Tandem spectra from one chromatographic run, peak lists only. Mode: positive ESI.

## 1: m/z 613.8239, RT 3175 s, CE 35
strong (>30%): 490.7592 595.3682 596.3854
medium (5-30%): 308.9988 399.4849 501.9064 561.0510 577.6449 585.4898 602.4805

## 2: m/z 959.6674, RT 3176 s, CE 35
strong (>30%): 830.4874 901.1806 921.0563 940.8669
medium (5-30%): 922.5334

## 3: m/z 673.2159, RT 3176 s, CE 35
strong (>30%): 455.3028 503.9503 618.5952 629.3214 654.9653
medium (5-30%): 624.7581

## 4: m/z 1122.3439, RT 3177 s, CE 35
strong (>30%): 990.0524
medium (5-30%): 728.0491 778.1885 789.9555 878.0824 890.1239 891.1377 970.0983 991.2170
weak (<5%): 859.1906

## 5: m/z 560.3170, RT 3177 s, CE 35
strong (>30%): 253.0731 368.2333 388.7501 407.1323 523.4969 542.8439
medium (5-30%): 542.1603

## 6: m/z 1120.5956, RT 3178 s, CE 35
strong (>30%): 738.8232 989.8240 1048.6262

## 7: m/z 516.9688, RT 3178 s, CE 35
strong (>30%): 349.4204 469.7458 498.7581

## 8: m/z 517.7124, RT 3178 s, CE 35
strong (>30%): 316.9210 358.0809 358.8697 394.2064 459.0565 475.2808 481.5439 489.2840
medium (5-30%): 195.8869 494.1194

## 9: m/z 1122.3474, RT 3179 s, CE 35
strong (>30%): 777.9739 790.3350 990.2207
medium (5-30%): 654.3759 758.2130 767.2266 878.0702 890.2600 991.2485 1087.3459

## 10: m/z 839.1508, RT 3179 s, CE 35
strong (>30%): 436.6514 771.5492
medium (5-30%): 236.0632 517.2272 725.0285 738.6306 778.3323

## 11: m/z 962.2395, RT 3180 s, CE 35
strong (>30%): 463.6068 941.0788
medium (5-30%): 286.5728 599.1207 921.1959

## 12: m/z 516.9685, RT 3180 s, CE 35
strong (>30%): 283.1028 393.0469 475.8393 481.3625
medium (5-30%): 267.1197 268.0295 330.8971 368.0535 400.7723 424.1890

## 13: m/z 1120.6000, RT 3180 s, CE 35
strong (>30%): 643.9088 778.0370 779.0552 877.9965 1084.0670 1094.4944 1104.9155

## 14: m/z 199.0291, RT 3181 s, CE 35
strong (>30%): 96.9240 106.9132 110.8801 122.8827 125.1083 128.0605 163.0672 181.2110
medium (5-30%): 109.0379 182.1700

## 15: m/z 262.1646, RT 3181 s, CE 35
strong (>30%): 226.2785 227.0277 243.9700
medium (5-30%): 127.1524 179.1525 184.9940 221.1302 244.7635 247.1063
weak (<5%): 159.0435

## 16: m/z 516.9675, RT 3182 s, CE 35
strong (>30%): 255.2057 329.2938 339.3544 341.1749 375.3162 447.1824 468.0831 486.8710 498.4990 499.3756

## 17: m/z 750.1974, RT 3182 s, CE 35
strong (>30%): 310.3215 712.6268 723.6072 726.3417 731.9927
medium (5-30%): 629.2178 705.4305 711.8728 731.0051

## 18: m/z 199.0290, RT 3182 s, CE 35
strong (>30%): 96.9522 157.8452 180.9429
medium (5-30%): 69.0511 82.9513 92.8622 106.8728 111.0795 120.9880 163.0585

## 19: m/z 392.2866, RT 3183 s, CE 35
strong (>30%): 149.0424 150.0863 168.0355 280.0170 357.0723
medium (5-30%): 167.1026 311.0583 329.0643 343.1931 374.2624

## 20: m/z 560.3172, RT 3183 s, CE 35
strong (>30%): 270.3032 309.2407 425.4742 495.0467 499.6506 514.2140 515.3513 530.3126 542.0272 542.9385

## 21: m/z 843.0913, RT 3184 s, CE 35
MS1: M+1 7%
strong (>30%): 484.0348 679.4797 695.8550 770.5296 798.3720 806.2117

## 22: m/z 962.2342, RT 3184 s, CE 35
strong (>30%): 333.9196 854.1062 913.6724 922.5773 942.9688 951.3300
medium (5-30%): 522.6383 849.6143 910.3296

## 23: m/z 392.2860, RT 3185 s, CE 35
strong (>30%): 148.9421 150.0172 166.9631 280.2280 356.9738
medium (5-30%): 278.9932 325.3112 361.2319 374.2162 375.0498

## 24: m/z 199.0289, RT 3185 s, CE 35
strong (>30%): 97.0479 157.8737 162.9945 180.9276
medium (5-30%): 83.0076 111.0166 121.0005 139.0348 152.9399 167.1634

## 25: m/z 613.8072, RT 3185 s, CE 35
strong (>30%): 357.2491 428.2547 546.7050 549.2034 595.1599 596.0442 605.1597
medium (5-30%): 260.8944 295.1724 486.0712

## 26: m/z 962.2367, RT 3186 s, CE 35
strong (>30%): 863.9717 871.5734 908.3991 943.6000 948.6166
medium (5-30%): 265.8767 834.7408

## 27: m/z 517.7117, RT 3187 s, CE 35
strong (>30%): 221.0636 279.0796 417.9960 441.3380 471.3642 476.8867 481.3997 490.3962 500.3290 509.0930

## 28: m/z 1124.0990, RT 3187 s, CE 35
strong (>30%): 770.9036 891.9440 991.8501
medium (5-30%): 980.1074

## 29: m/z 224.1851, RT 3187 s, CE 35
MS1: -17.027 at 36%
strong (>30%): 182.8538 207.0776
weak (<5%): 180.0295 200.7640 208.0799

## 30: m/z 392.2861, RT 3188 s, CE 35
strong (>30%): 148.9838 150.0625 167.0935 278.9703 280.0054 333.2161 342.9130 356.8627 374.2465 374.9682

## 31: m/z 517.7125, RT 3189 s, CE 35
strong (>30%): 331.2734 404.1589 469.3643 477.0765 498.2543 500.2307 506.8912 514.1075
medium (5-30%): 485.1046 508.5634

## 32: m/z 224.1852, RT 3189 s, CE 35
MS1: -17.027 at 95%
strong (>30%): 182.9299 206.9925
medium (5-30%): 203.1162
weak (<5%): 200.8971

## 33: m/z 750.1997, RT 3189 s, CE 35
strong (>30%): 658.5128 664.2267 679.0391 704.9442 733.0960

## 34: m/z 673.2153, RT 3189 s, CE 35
strong (>30%): 344.3650 481.3447 529.9686 615.2515 621.5953 635.0435 654.8441 656.1683 663.4371 665.0746

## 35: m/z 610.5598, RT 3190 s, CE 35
strong (>30%): 354.9602 445.1990 453.9539 526.0414 571.4457 575.3401 588.0095 591.7141
medium (5-30%): 471.9113 580.4958

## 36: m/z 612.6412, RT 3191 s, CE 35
strong (>30%): 576.4090 585.7537 592.2596 594.7393 603.2170
medium (5-30%): 216.9347 448.9755 553.4975 593.9576 595.7821

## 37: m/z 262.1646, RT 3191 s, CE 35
strong (>30%): 181.0224 220.9021 241.7282 244.0557 244.9088
medium (5-30%): 106.9354 173.0588 216.2019 231.0470 238.7833

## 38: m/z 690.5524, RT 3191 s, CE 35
strong (>30%): 355.3335 609.4037 646.4367 670.5522 672.5649 673.3636
medium (5-30%): 628.0717 638.7504 641.9825

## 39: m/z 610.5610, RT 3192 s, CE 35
strong (>30%): 507.1810 574.1512 592.1491 595.6190
medium (5-30%): 266.9644 315.1874 329.0691 546.6765 566.6125 608.0660

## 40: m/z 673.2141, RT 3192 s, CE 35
strong (>30%): 541.3900 570.2811 603.7750 637.5843
medium (5-30%): 443.5317 539.2869 627.1747

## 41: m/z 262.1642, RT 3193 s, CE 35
strong (>30%): 226.7980
medium (5-30%): 209.1175 220.9571 243.9947 245.1312 254.2163
weak (<5%): 169.2028 184.9514 247.2759 252.8665

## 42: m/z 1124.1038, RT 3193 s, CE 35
strong (>30%): 699.3870 759.0440 767.7655 1087.8298
medium (5-30%): 784.6500 937.2797

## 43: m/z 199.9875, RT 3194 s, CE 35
strong (>30%): 158.9672
medium (5-30%): 121.9325 123.9952 163.9836 182.0062
weak (<5%): 107.0000 108.0311 123.1000 154.9347 181.0314

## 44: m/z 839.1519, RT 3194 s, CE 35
strong (>30%): 758.2554 794.5392 820.9951
medium (5-30%): 762.5813 764.6865 782.5703 803.4828

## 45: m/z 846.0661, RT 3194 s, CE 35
strong (>30%): 764.3625 828.3727

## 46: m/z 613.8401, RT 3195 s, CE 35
strong (>30%): 452.0447 576.8436 577.6586 595.3966 596.1548 600.8640
medium (5-30%): 253.1952 559.2674 569.3250 572.4824

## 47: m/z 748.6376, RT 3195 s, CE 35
strong (>30%): 319.2257 710.8663 730.1262 737.6819
medium (5-30%): 514.4474 660.2489 729.1558 730.8946

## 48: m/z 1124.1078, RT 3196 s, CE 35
strong (>30%): 743.9341 846.5405 890.7285 991.4846 1072.0231
medium (5-30%): 880.1196

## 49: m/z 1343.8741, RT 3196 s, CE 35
strong (>30%): 941.8243 955.0831

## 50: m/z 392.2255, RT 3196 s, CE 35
strong (>30%): 149.0060 149.8526 166.9591 279.0475 279.9247 334.2144 351.1119
medium (5-30%): 338.9971 357.0818 374.1679

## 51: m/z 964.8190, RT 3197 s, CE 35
strong (>30%): 698.0305 760.3544 876.8895 894.9493 900.0739 937.7800 945.2354

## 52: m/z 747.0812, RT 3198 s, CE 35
strong (>30%): 636.1512 729.1243
medium (5-30%): 239.9886 429.3260 531.0698 738.8050

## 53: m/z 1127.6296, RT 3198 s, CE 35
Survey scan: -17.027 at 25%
strong (>30%): 1046.1902 1097.4191

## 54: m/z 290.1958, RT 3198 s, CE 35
strong (>30%): 255.1371 272.3145 273.0533
medium (5-30%): 167.0083 219.2097 226.8712 230.2748 249.0388 258.7657 280.2072

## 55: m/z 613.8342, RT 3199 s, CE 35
strong (>30%): 367.0649 482.4989 544.9927 549.7674 567.9286 568.6737 577.2963 595.3890 596.3331
medium (5-30%): 524.9670

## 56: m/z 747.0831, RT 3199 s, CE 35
strong (>30%): 484.5946 597.1776 729.3873

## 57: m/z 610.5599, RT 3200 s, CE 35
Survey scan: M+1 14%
strong (>30%): 480.2007 514.2963 534.2088 567.6485 581.0700 587.5515 590.8581 592.1773 593.5782 600.5379

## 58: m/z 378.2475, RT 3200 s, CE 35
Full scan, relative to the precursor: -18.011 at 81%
strong (>30%): 343.0405 360.1260 361.0278
medium (5-30%): 144.9288 164.8501 288.8696 325.3469 332.1005 336.9881 350.4222

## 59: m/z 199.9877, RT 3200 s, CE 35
strong (>30%): 158.8996
medium (5-30%): 182.0207
weak (<5%): 82.9920 85.9716 98.8656 113.1233 141.9481 172.0959

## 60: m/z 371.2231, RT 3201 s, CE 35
strong (>30%): 353.1209
medium (5-30%): 240.9939 253.0518 254.3114 258.9400 269.1248 285.1044 354.0267 357.2600
weak (<5%): 212.7824

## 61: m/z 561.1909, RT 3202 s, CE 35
strong (>30%): 511.5339 519.4678 525.1542 542.4464 553.2904
medium (5-30%): 497.0815 522.9554 530.4440 543.5771 544.3658

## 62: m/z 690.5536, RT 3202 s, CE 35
strong (>30%): 645.2906 651.1766
medium (5-30%): 517.7257 564.7299 625.8261 629.0500 672.2294
weak (<5%): 603.7478 654.2728

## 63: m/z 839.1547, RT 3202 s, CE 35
strong (>30%): 653.1750 660.1340 696.5447 710.4705 759.2311 783.1308 807.7200 820.8533
medium (5-30%): 707.1112

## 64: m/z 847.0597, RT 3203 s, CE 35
strong (>30%): 819.2872 828.7415 838.0932
medium (5-30%): 620.2558 742.4771 808.1163 809.9136 817.1429

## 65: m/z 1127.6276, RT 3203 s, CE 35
strong (>30%): 446.0721 1065.6345 1109.4479 1123.6844

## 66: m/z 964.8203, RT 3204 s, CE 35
strong (>30%): 429.0031 947.0767
medium (5-30%): 260.9737 439.7312

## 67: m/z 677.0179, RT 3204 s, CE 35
strong (>30%): 541.6885 581.1641 616.5677 641.0199 649.9875 657.1148 657.9143
medium (5-30%): 517.1682 615.2429 660.3035

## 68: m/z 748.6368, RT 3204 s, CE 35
strong (>30%): 374.0567 570.2602 652.0773 665.2645 685.4145
medium (5-30%): 729.2574

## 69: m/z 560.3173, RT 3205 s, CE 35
strong (>30%): 513.8987 536.2101 542.0953 542.9092
medium (5-30%): 406.2029 415.7673 434.0464 493.1213 500.9236 525.4645

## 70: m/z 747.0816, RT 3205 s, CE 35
strong (>30%): 699.2197 705.9827 729.0723
medium (5-30%): 697.8143 708.8907 710.8530 718.7906 739.1204
weak (<5%): 688.3697

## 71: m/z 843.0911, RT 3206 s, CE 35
strong (>30%): 747.5999 800.9448
medium (5-30%): 451.0670 825.2341

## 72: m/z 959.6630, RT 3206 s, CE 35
strong (>30%): 887.6199 908.0388 941.8928 951.2591
medium (5-30%): 801.8278 918.5264

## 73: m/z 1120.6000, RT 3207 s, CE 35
strong (>30%): 339.7518 508.2662 645.6909 765.8894 789.9309 878.3723 989.8856 1048.3281

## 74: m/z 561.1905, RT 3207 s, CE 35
strong (>30%): 323.2833 401.0588 489.3925 499.4437 525.2029 538.0231 542.4963 543.9075 552.1093
medium (5-30%): 391.7091

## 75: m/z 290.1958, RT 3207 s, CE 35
strong (>30%): 272.9921
medium (5-30%): 184.8878 226.8799 255.1177 271.9936
weak (<5%): 141.0923 153.1939 223.0666 230.9476 259.1696

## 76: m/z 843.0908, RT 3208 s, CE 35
strong (>30%): 402.9420 523.4126 824.1615

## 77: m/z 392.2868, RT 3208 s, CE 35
strong (>30%): 148.9129 150.0654 166.8392 261.0628 279.9492
medium (5-30%): 261.9276 279.0797 355.9719 373.9704 375.1936

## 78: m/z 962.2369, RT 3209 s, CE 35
strong (>30%): 804.3762 831.2360 944.1313
medium (5-30%): 942.6752 959.9100

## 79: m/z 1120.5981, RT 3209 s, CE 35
strong (>30%): 561.0458 889.8215 1089.3954
medium (5-30%): 309.0723 870.3414 1080.2058

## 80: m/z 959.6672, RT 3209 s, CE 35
strong (>30%): 905.0512 922.1052 949.2488
medium (5-30%): 331.7668 339.1814 912.8587 914.9432 945.0218

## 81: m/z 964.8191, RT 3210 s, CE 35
strong (>30%): 485.7911 945.9211

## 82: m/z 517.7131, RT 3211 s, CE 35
strong (>30%): 182.9309 404.8486 471.3209 474.8141 479.1177 481.1938 498.0241 499.3406
medium (5-30%): 457.4681 486.2876

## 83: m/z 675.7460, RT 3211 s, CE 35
strong (>30%): 561.1362 633.2232 658.0674
medium (5-30%): 333.3867 367.1606 444.9040 505.5217 616.1136 655.5997 656.8945

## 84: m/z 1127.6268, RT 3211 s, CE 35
strong (>30%): 1100.2744 1109.6942
medium (5-30%): 949.5001 1116.1669

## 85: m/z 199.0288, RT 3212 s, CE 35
strong (>30%): 82.8936 96.9101 121.1090 158.0130 163.1202 180.9649
medium (5-30%): 106.9963 110.9006 135.0348 189.9979

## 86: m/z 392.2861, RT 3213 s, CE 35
strong (>30%): 148.9277 279.2856 279.9355 343.1281 369.9715 374.2165 375.0055
medium (5-30%): 166.8342 321.1923 329.0739

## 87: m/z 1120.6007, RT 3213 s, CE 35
strong (>30%): 778.1630 879.1143 989.8358 1061.1926 1077.0276 1102.1180
medium (5-30%): 802.8109

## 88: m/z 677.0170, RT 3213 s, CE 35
strong (>30%): 658.6661
medium (5-30%): 288.7260 377.4116 552.2812 575.4039 619.1660 630.5478 633.6675 640.3010 659.2984

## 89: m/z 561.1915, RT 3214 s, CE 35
strong (>30%): 461.1286 507.5034 542.9351
medium (5-30%): 287.1700 343.1243 385.0457 398.8642 465.9737 519.6712 541.3771

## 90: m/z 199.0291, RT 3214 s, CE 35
strong (>30%): 157.9896 181.0255
medium (5-30%): 80.8792 82.8736 96.9787 107.0469 121.1285 135.0196 152.9855 163.1788

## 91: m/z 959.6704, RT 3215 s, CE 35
strong (>30%): 561.5078 682.3724 813.4128 939.1011 940.6968
medium (5-30%): 915.0529 941.9435

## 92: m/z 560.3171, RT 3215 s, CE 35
strong (>30%): 449.2595 486.4212 536.9084 542.2931 543.3820 551.0013
medium (5-30%): 300.0405 426.1984 514.1559 523.5325

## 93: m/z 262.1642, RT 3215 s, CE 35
strong (>30%): 206.0900 243.8726 245.0061
medium (5-30%): 145.9847 167.1339 171.0717 185.0324 187.8818 220.9773 234.2605

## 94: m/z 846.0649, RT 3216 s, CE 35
strong (>30%): 746.8986 756.0443 796.9645
medium (5-30%): 281.1408 692.5259 800.3603 828.2321

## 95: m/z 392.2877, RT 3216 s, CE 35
strong (>30%): 148.9985 150.0735 167.8778 203.1676 261.0122 279.0355 279.9711 356.9084 375.1476
medium (5-30%): 311.7547

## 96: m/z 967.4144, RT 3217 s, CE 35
strong (>30%): 720.1036 767.3987 796.0114 835.0709 930.8877 958.2703
medium (5-30%): 794.4843 824.8218 948.0944 951.8469

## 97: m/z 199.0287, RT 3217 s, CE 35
strong (>30%): 82.8668 97.0598 99.0224 121.0124 138.8784 157.9700
medium (5-30%): 84.9064 152.8045 171.1711 181.0836

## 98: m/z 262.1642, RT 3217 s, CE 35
strong (>30%): 226.8216
medium (5-30%): 163.9640 164.9524 171.1756 221.1979 225.2300 226.0910 244.0973 245.0708
weak (<5%): 185.2050

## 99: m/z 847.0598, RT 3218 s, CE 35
strong (>30%): 575.3588 615.3496 746.1920 828.7251
medium (5-30%): 299.8302 628.4615

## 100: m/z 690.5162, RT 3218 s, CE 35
strong (>30%): 504.7726 555.0885 598.2578 626.2610 670.1351 671.9581 680.5777
medium (5-30%): 644.1041 645.2206 681.4249

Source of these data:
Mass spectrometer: LTQ-FT (Thermo Fisher Scientific)
Sample: blank or medium control
Project: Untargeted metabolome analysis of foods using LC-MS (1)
